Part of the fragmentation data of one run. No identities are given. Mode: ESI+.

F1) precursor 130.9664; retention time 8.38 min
Ion m/z: 71.9299 72.9378 78.9992 79.0185 86.0604 87.0046 88.0047 89.9403 90.9481 97.0100 106.0151 107.9507 111.0206 113.9639 115.9643 116.9722 125.9611 130.9666
abundance: 21 6 3 2 3 15 100 8 5 66 5 20 4 7 27 7 38 9

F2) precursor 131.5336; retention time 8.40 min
Ion m/z: 71.9300 72.9377 78.9994 79.0185 86.0970 88.0048 89.9403 90.9482 97.0100 100.0149 106.0152 107.9506 111.0204 113.9641 115.9643 116.9723 122.0195 125.9611
abundance: 3 3 3 2 13 100 2 2 61 2 4 3 4 1 24 7 2 6

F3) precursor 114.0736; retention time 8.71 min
Ion m/z: 71.0298 72.9378 73.0475 75.0267 79.0216 80.0350 90.9482 91.0016 91.0579 93.0371 100.0249 108.9586 114.0737
abundance: 19 8 23 1 1 3 7 2 100 4 1 3 5

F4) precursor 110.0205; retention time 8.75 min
Ion m/z: 71.9409 72.9377 74.9983 77.9994 80.0581 81.0340 82.0374 82.0657 82.0737 84.0035 87.0046 89.9514 90.9480 92.0498 96.0098 98.0141 105.0035
abundance: 3 3 5 7 2 4 14 5 3 1 100 1 4 3 11 2 1

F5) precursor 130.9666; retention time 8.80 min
Ion m/z: 71.9300 72.9378 78.9992 79.0184 86.0607 87.0046 88.0048 89.9404 90.9482 97.0100 106.0153 107.9507 111.0206 113.9639 115.9644 116.9722 125.9612 130.9670
abundance: 9 3 3 2 2 11 100 3 2 68 4 7 5 6 24 6 17 4

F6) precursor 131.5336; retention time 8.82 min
Ion m/z: 71.9301 72.9380 73.0291 78.9994 79.0185 86.0970 88.0048 97.0100 100.0142 106.0151 107.9509 111.0206 115.9643 116.9723 122.0195 125.9612
abundance: 1 1 1 3 1 12 100 61 2 3 1 5 27 7 2 3

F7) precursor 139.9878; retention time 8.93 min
Ion m/z: 72.0822 74.0971 81.0347 81.0710 94.0661 95.0860 97.1019 98.0609 98.0974 98.9617 98.9846 99.0448 114.0895 116.9724 122.0603 123.0808 134.9964 139.9878
abundance: 2 16 2 2 2 10 1 3 1 4 7 2 2 100 2 4 1 4

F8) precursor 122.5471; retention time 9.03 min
Ion m/z: 70.0132 79.0184 88.0237 100.0247
abundance: 24 100 29 1

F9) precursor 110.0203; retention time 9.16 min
Ion m/z: 71.9409 72.9377 74.9983 77.9993 80.0580 81.0340 81.0702 82.0373 82.0658 82.0737 84.0033 87.0045 89.0087 90.9481 92.0499 96.0097 98.0140 105.0039
abundance: 3 3 5 9 1 2 1 9 4 3 1 100 1 4 2 9 3 2

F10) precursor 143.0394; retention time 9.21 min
Ion m/z: 70.0133 72.0813 79.0185 88.0237 97.0081 97.0289 97.0763 100.1125 102.0342 118.9676 120.0238
abundance: 12 2 100 52 5 3 4 5 1 2 15

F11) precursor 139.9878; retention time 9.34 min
Ion m/z: 72.0819 74.0971 81.0346 81.0707 94.0659 95.0861 97.1016 98.0607 98.0972 98.9617 98.9846 99.0448 114.0889 116.9723 122.0604 123.0807 134.9965 139.9892
abundance: 2 20 2 2 2 9 1 2 1 3 10 2 2 100 1 5 2 6

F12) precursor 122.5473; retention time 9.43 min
Ion m/z: 70.0132 79.0184 81.0703 88.0236 100.0246
abundance: 25 100 1 27 1

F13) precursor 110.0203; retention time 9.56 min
Ion m/z: 71.9409 72.9378 74.9983 77.9993 82.0373 82.0656 87.0046 90.9482 96.0098 98.0140
abundance: 1 4 2 11 3 1 100 5 10 1

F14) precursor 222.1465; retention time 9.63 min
Ion m/z: 91.0551 119.0494 120.0809 135.0438 138.0548 163.0382 163.0754 163.1234 178.1224 181.0831 193.8688 204.1021 222.1459
abundance: 12 15 10 11 5 6 17 12 12 6 6 10 100

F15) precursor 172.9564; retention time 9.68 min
Ion m/z: 86.0969 90.9038 99.0037 108.9142 117.0703 122.0195 125.9612 126.9244 131.0850 131.9300 132.0036 145.1012 148.9772 149.9405 149.9800 150.0142 167.9507 172.9566
abundance: 4 64 15 7 4 58 6 4 4 21 11 5 4 100 10 65 14 8

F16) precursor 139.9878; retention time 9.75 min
Ion m/z: 72.0817 74.0971 81.0340 81.0705 94.0657 95.0861 97.1018 98.0606 98.0968 98.9617 98.9846 99.0445 114.0890 116.9722 122.0603 123.0807 139.9885
abundance: 2 21 2 2 1 10 1 3 2 4 11 2 2 100 2 3 6

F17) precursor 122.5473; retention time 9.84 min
Ion m/z: 70.0132 79.0184 88.0236 100.0246
abundance: 26 100 26 1

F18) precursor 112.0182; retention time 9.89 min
Ion m/z: 70.0658 70.9425 79.9972 82.0117 84.0451 84.0814 88.0048 88.9530 89.0024 94.0295 94.0659 95.0247 97.0101 98.0077 100.0115 106.9635 107.0130 112.0187
abundance: 4 16 2 2 2 3 10 13 100 3 2 4 4 76 10 6 4 2

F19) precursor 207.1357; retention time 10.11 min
Ion m/z: 81.0342 95.0863 102.9569 105.0706 107.0858 115.9643 116.9721 133.1019 133.9747 138.9802 139.0732 149.1331 156.9905 161.0119 161.1332 165.9911 184.0015 207.1357
abundance: 2 3 3 3 5 100 19 2 59 2 3 3 7 5 3 6 12 24

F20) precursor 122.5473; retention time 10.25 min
Ion m/z: 70.0132 79.0185 88.0236 100.0247 102.0342
abundance: 26 100 26 1 1

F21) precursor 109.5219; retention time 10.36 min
Ion m/z: 72.9377 74.9982 77.9993 81.0340 81.0704 82.0373 86.0069 87.0045 90.9481 96.0097 98.0140
abundance: 4 2 11 12 1 1 5 100 4 8 1

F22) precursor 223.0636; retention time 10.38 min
Ion m/z: 91.0579 95.0863 107.0860 109.1014 112.9673 121.1016 123.0804 130.9774 147.1171 149.0964 158.9720 158.9968 177.0068 187.1481 199.9961 207.0321 209.0110 223.0635
abundance: 8 15 18 8 16 17 16 7 8 9 19 9 13 9 9 13 12 100

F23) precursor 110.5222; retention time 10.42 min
Ion m/z: 72.9378 77.9993 82.0373 83.0498 87.0046 88.0047 90.9482 93.0704 96.0098 97.0100 99.0139 108.9586
abundance: 5 12 1 2 100 24 5 1 8 13 2 3

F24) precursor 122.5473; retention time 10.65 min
Ion m/z: 70.0132 79.0184 88.0236 100.0247
abundance: 25 100 26 2

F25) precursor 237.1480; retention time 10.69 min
Ion m/z: 81.0704 95.0862 107.0859 109.0651 109.1015 119.0858 123.0421 135.0804 137.0961 159.1169 172.9900 173.1326 179.0683 179.1070 191.1430 193.1589 219.1376 237.1471
abundance: 15 17 13 19 13 11 19 14 18 12 11 19 14 17 100 12 24 50

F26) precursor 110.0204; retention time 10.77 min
Ion m/z: 72.9377 77.9993 87.0045 90.9481 96.0097
abundance: 4 11 100 4 8

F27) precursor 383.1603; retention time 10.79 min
Ion m/z: 70.0658 80.9486 98.0605 121.0634 123.0419 136.0759 137.0578 140.0704 156.0810 182.0813 184.0758 193.0832 226.1221 323.1379 337.1594 347.1404 365.1490 383.1599
abundance: 3 7 8 3 4 4 4 12 3 83 100 3 7 4 3 7 19 73

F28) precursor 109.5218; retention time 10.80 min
Ion m/z: 71.9409 72.9378 74.9982 77.9994 79.0548 81.0341 81.0704 82.0373 86.0070 87.0046 90.9482 96.0098 98.0140
abundance: 1 4 3 11 1 16 2 1 4 100 4 9 2

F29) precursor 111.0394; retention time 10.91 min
Ion m/z: 72.9377 78.9994 79.0184 83.0499 83.0611 83.0862 87.0046 88.0048 90.9480 91.0547 93.0704 95.0498 96.0096 97.0100 99.0138 100.0114 102.9565 106.0153
abundance: 1 2 2 9 2 2 16 100 2 3 8 1 1 60 2 8 1 3

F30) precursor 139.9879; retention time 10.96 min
Ion m/z: 74.0971 81.0342 81.0705 94.0657 95.0861 97.1016 98.0606 98.0719 98.0967 98.9619 98.9846 99.0447 114.0892 116.9723 122.0604 123.0808 139.9882
abundance: 38 1 1 1 7 1 2 1 1 3 28 2 4 100 2 3 7

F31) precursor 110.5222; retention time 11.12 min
Ion m/z: 72.9377 77.9993 82.0372 83.0497 87.0046 88.0047 90.9482 93.0704 96.0098 97.0100 99.0141 108.9586
abundance: 5 10 1 2 100 31 5 2 8 18 2 3

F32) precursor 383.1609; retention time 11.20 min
Ion m/z: 70.0656 80.9485 95.0861 98.0605 123.0423 137.0586 140.0704 143.0338 182.0813 184.0758 185.0835 210.0915 215.1298 226.1224 323.1403 347.1384 365.1492 383.1606
abundance: 4 7 5 11 6 4 16 6 100 82 7 7 4 4 5 11 40 17

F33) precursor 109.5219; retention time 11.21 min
Ion m/z: 71.9409 72.9377 74.9982 77.9993 79.0548 81.0341 81.0704 82.0374 86.0069 87.0045 90.9482 96.0098 98.0140
abundance: 2 3 3 10 1 24 3 2 4 100 4 9 2

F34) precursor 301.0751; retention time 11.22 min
Ion m/z: 81.0705 85.0655 116.0708 136.1129 271.2152 301.0751
abundance: 8 7 12 6 7 100

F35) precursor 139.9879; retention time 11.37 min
Ion m/z: 74.0971 81.0342 81.0704 84.0448 94.0655 95.0860 98.0605 98.9619 98.9846 99.0443 114.0893 116.9722 122.0602 123.0807 139.9880
abundance: 51 1 1 1 1 6 2 4 21 2 6 100 2 2 7

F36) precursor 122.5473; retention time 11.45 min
Ion m/z: 70.0132 79.0185 81.0704 88.0237 100.0247 102.0342
abundance: 23 100 1 32 1 1

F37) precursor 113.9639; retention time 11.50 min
Ion m/z: 71.0298 72.0814 72.9378 80.0350 82.0143 86.0607 90.9482 91.0015 91.0579 94.0455 96.0811 100.0249 108.9586 113.9642
abundance: 100 2 18 13 2 1 15 2 5 2 1 5 7 3

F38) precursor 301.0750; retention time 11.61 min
Ion m/z: 70.0657 91.0546 95.0865 116.0710 119.0863 140.1400 162.1276 250.0163 273.2321 301.0758
abundance: 8 6 6 8 6 5 6 6 8 100

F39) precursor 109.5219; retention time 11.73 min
Ion m/z: 71.9410 72.9378 74.9982 77.9993 79.0548 81.0341 81.0704 82.0374 86.0069 87.0046 90.9483 96.0098 98.0140
abundance: 2 4 3 11 2 26 3 2 4 100 4 9 3

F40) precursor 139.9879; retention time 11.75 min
Ion m/z: 74.0971 81.0341 81.0706 94.0657 95.0860 98.0605 98.9616 98.9846 99.0446 114.0894 116.9722 122.0714 123.0809 139.9879
abundance: 72 1 1 1 6 2 3 24 2 7 100 1 3 8

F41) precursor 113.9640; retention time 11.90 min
Ion m/z: 71.0298 72.0452 72.0815 72.9378 73.0475 79.0549 80.0350 82.0145 90.9482 91.0013 91.0579 94.0456 96.0812 100.0248 108.9586 113.9640
abundance: 100 1 2 13 1 1 12 1 12 1 5 2 1 5 6 2

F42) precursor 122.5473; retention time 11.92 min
Ion m/z: 70.0132 79.0185 81.0704 88.0237 95.0861 97.0290 100.0247 118.0351
abundance: 19 100 2 39 1 1 2 1

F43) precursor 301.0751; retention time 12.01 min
Ion m/z: 93.0277 107.0858 116.0710 136.1122 246.2675 273.2315 301.0749
abundance: 6 7 11 8 8 8 100

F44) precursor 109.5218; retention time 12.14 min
Ion m/z: 71.9409 72.9378 74.9983 77.9994 79.0549 81.0341 81.0704 82.0373 86.0070 87.0046 90.9482 96.0098 98.0141
abundance: 2 4 3 10 1 19 3 1 5 100 3 9 2

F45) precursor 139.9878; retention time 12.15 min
Ion m/z: 70.0659 74.0971 81.0339 81.0705 84.0448 95.0860 98.0605 98.0717 98.0969 98.9614 98.9847 99.0446 112.0762 114.0893 116.9722 122.0605 123.0808 139.9880
abundance: 1 89 2 1 1 6 2 1 1 4 29 3 1 11 100 1 2 10

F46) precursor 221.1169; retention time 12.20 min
Ion m/z: 81.0704 93.0703 95.0857 105.0703 119.0857 121.1010 133.1012 137.0600 147.0440 147.1168 161.0961 165.0547 175.1119 179.1067 193.1224 203.1062 203.1789 221.1161
abundance: 8 6 10 11 9 6 13 20 6 6 78 72 15 68 7 18 7 100

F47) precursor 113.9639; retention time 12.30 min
Ion m/z: 71.0298 72.0813 72.9378 73.0476 80.0350 82.0144 90.9483 91.0579 94.0456 96.0813 100.0248 108.9586 113.9640
abundance: 100 1 10 1 16 1 10 4 1 1 6 4 2

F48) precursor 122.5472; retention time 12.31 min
Ion m/z: 70.0133 79.0185 79.0549 81.0705 88.0237 95.0495 95.0861 97.0289 100.0248 102.0340 118.0351
abundance: 19 100 1 4 41 1 3 2 5 1 2

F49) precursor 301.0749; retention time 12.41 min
Ion m/z: 76.0313 81.0703 95.0858 109.1016 116.1541 123.0420 123.9602 141.1683 245.1902 258.1264 259.0382 301.0753
abundance: 5 7 7 4 5 6 5 5 5 6 5 100

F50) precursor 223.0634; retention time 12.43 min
Ion m/z: 83.0862 93.0704 95.0862 107.0856 109.1017 112.9671 121.1015 123.0806 123.1173 135.1168 145.1018 149.0966 158.9720 159.1165 159.8018 165.0903 205.1216 223.0631
abundance: 34 46 100 61 42 76 88 57 43 66 37 58 64 34 33 40 41 97

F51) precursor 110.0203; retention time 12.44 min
Ion m/z: 72.9378 74.9982 77.9993 82.0373 87.0046 90.9482 96.0098 110.0202
abundance: 4 1 10 1 100 4 8 1

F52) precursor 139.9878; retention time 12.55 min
Ion m/z: 72.0814 74.0971 75.9459 81.0342 81.0707 95.0859 98.0604 98.0719 98.0969 98.9617 98.9846 99.0444 112.0758 114.0891 116.9722 122.0715 123.0805 139.9879
abundance: 1 100 1 2 1 5 2 1 1 3 21 2 2 13 97 1 2 8

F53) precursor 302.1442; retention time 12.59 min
Ion m/z: 70.0658 88.0761 102.0919 106.0864 120.9670 302.1448
abundance: 17 24 20 12 9 100

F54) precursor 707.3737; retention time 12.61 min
Ion m/z: 103.0135 217.0453 217.7621 245.7265 344.1144 401.2311 423.2108 449.1892 449.6853 467.2009 525.2442 707.3761
abundance: 25 6 5 5 5 6 9 11 5 36 100 56

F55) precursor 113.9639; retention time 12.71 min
Ion m/z: 71.0298 72.0815 72.9378 80.0350 82.0144 90.9483 91.0578 94.0457 96.0812 100.0248 108.9586 113.9640
abundance: 100 1 6 15 1 6 4 2 1 6 3 1

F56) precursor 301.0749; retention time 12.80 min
Ion m/z: 70.0456 104.9382 159.9205 199.1258 263.7754 273.2336 295.9878 301.0751
abundance: 4 5 4 5 5 6 5 100

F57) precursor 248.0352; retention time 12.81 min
Ion m/z: 77.0292 80.9484 91.9257 124.0871 125.0906 176.1335 207.1004 207.1357 225.0438 248.0351
abundance: 4 9 4 18 13 4 7 16 5 100

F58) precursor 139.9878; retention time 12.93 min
Ion m/z: 74.0971 81.0340 95.0860 98.0606 98.0971 98.9620 98.9847 99.0447 114.0893 116.9721 122.0714 123.0808 139.9880
abundance: 100 1 3 1 1 2 14 1 12 60 1 2 5

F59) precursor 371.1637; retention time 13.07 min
Ion m/z: 73.9047 78.0779 80.9484 81.0705 91.0579 95.0861 123.0418 135.1174 148.8245 209.0781 353.1372 371.1623
abundance: 5 5 15 13 8 14 15 7 5 13 9 100

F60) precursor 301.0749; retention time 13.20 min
Ion m/z: 95.0857 109.0656 118.8427 136.1118 184.1117 269.3193 301.0754
abundance: 7 6 6 6 6 6 100

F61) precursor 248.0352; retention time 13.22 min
Ion m/z: 72.9943 80.0582 80.9482 98.1302 124.0790 124.0868 125.0904 126.8717 134.1618 207.0991 207.1359 209.1841 225.0424 227.0219 248.0352
abundance: 1 2 5 2 3 12 8 2 2 6 6 2 12 3 100

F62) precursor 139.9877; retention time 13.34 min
Ion m/z: 74.0971 81.0341 81.0705 95.0858 98.0603 98.0715 98.0970 98.9616 98.9846 99.0444 114.0894 116.9722 122.0713 139.9879
abundance: 100 2 1 5 2 2 2 2 15 2 12 43 1 4

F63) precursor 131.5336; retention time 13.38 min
Ion m/z: 73.0291 78.9995 86.0608 86.0970 87.0046 88.0048 90.0918 91.0297 91.0548 96.0098 97.0100 99.0143 100.0149 106.0151 111.0207 113.9640 115.9644 116.9724
abundance: 12 3 4 25 9 100 2 4 4 1 66 2 3 4 8 3 24 6

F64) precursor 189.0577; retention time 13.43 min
Ion m/z: 70.0375 95.0165 96.9957 97.0654 105.0706 107.0609 119.0860 133.1012 137.0266 147.0101 147.1176 148.0869 165.0215 166.0230 172.0862 189.0574
abundance: 1 2 8 1 1 1 3 2 3 2 2 2 100 13 3 2

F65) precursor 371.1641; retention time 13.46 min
Ion m/z: 80.9486 91.0579 95.0863 96.9959 97.1022 109.1016 123.0417 123.1162 145.1895 209.0776 223.0956 285.0094 371.1636
abundance: 12 16 9 7 5 5 20 6 6 8 8 7 100

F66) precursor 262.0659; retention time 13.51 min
Ion m/z: 87.9775 158.0553 189.0913 201.8393 208.0920 221.1145 262.0677
abundance: 14 100 5 4 5 6 26

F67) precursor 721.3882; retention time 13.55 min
Ion m/z: 75.0126 80.1141 103.0135 132.0893 157.0598 197.0911 217.0450 227.1015 307.0855 337.7828 408.7042 415.2430 437.2252 458.1610 481.2161 539.2593 719.0852 721.3895
abundance: 3 3 46 4 10 5 5 18 4 4 4 10 5 4 39 100 5 71

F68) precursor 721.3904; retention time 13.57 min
Ion m/z: 77.9694 103.0135 123.0423 157.0603 227.1022 303.2042 415.2460 463.2044 481.2169 539.2593 721.3899
abundance: 6 65 9 9 14 5 6 8 48 100 89

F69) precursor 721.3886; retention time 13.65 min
Ion m/z: 103.0134 117.0286 157.0605 183.0389 198.0816 227.1015 415.2426 422.2051 451.2057 463.2039 481.2167 539.2589 651.3380 721.3868
abundance: 49 4 9 3 3 12 4 5 4 5 42 100 4 60

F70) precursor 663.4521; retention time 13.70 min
Ion m/z: 95.0375 137.0579 147.1170 244.1475 251.0470 262.7077 307.1094 327.0389 327.0778 383.1409 439.2028 495.2661 551.3291 551.4019 551.4157 607.3911 663.4449
abundance: 2 3 3 2 9 2 3 4 99 59 79 100 79 1 2 61 12

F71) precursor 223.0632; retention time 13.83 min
Ion m/z: 74.9894 78.0357 81.0710 91.0579 107.0856 109.1016 119.0853 123.0806 175.0406 209.0120 223.0633
abundance: 12 12 13 32 19 28 17 38 16 27 100

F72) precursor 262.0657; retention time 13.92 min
Ion m/z: 87.9775 130.9303 146.8943 149.0598 158.0554 161.0963 183.1098 208.0939 221.1145 245.1535 262.0676
abundance: 11 3 2 4 100 4 2 3 5 3 27

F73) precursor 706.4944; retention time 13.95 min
Ion m/z: 81.0707 83.0865 117.1560 251.0486 327.0783 327.1133 371.0927 383.1408 439.2036 495.2651 498.2868 551.3289 593.8574 607.3917 663.4543
abundance: 7 5 4 6 75 6 5 48 75 100 6 71 5 88 66

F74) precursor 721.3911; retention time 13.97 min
Ion m/z: 81.0710 100.9791 102.0900 103.0135 115.0763 117.0287 117.0921 123.0423 135.1175 157.0606 217.0448 227.1029 415.2450 422.2028 437.2304 481.2179 539.2593 721.3864
abundance: 4 3 3 49 4 4 4 4 5 11 6 14 5 4 6 42 100 77

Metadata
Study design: Ocean sediments from the Arctic and the Gulf of Maine were profiled by untargeted metabolomics. The runs are single environmental samples with no treatment groups.
Run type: blank
Method: UHPLC Q Exactive Orbitrap
Project: Ocean Sediments
Tags: Ocean sediments, marine metabolites
